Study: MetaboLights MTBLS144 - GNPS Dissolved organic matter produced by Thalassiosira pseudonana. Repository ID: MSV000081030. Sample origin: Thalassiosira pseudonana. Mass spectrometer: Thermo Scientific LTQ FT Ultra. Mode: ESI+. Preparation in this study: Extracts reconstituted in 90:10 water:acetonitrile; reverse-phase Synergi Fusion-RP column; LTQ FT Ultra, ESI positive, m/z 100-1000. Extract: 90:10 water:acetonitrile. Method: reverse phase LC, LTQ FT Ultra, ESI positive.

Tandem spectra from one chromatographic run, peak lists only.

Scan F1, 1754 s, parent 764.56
strong (>30%): 696.353 717.629 547.248 585.246 678.336 588.306 718.546 378.264
medium (5-30%): 724.784 309.245 735.341 573.160 728.471 649.032

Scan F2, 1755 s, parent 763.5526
strong (>30%): 694.576
medium (5-30%): 532.437 705.107 364.997 656.965 620.022 644.576 716.580 695.432 603.338 643.759 718.562 491.013 497.368

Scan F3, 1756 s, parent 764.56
strong (>30%): 719.522 309.047 648.607 689.456 728.559 695.756 582.097 585.358 338.150 643.717 705.151 294.339 688.002 646.620

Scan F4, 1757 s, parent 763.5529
strong (>30%): 694.857 627.026 678.520 695.850 382.894 636.498 691.659 585.157 481.224 411.418 592.678
medium (5-30%): 575.368 306.229 568.322

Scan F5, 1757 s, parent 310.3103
strong (>30%): 228.266 156.166 254.267 170.153 142.041 211.994 135.055 114.151 247.153
medium (5-30%): 226.174 121.039 198.207 267.760 275.319

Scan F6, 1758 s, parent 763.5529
strong (>30%): 694.326 626.487 393.329 527.635 539.979 636.616 716.763 702.797 627.523
medium (5-30%): 664.729 643.426 573.591 556.394 704.686

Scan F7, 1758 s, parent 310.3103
strong (>30%): 228.210 170.158 128.164 254.271 156.206 184.121 198.252 114.074
medium (5-30%): 148.984 240.281 242.846 212.234 229.161 265.249

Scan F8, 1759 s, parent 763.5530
strong (>30%): 393.252
medium (5-30%): 716.726 694.765 635.635 655.750 636.594 678.346 648.597 578.749 708.966 342.074 637.673 704.279 328.102

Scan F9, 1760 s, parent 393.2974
strong (>30%): 281.104 148.948
medium (5-30%): 267.012 282.206 168.071 167.116 279.811 150.958 357.026 241.061 206.816 325.006 325.946
weak (<5%): 310.058

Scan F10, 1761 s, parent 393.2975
strong (>30%): 281.110
medium (5-30%): 149.058 150.198 266.886 217.018 167.131 334.710 281.898
weak (<5%): 312.186 362.316 279.300 256.743 276.960 361.098

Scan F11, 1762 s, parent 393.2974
strong (>30%): 281.155
medium (5-30%): 149.046 282.082 279.164 150.098
weak (<5%): 166.981 279.917 324.845

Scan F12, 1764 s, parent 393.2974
strong (>30%): 281.120 149.100
medium (5-30%): 282.112 149.988 167.068 324.836 206.928 277.243 280.101 279.269
weak (<5%): 168.065 247.124 334.135 266.825
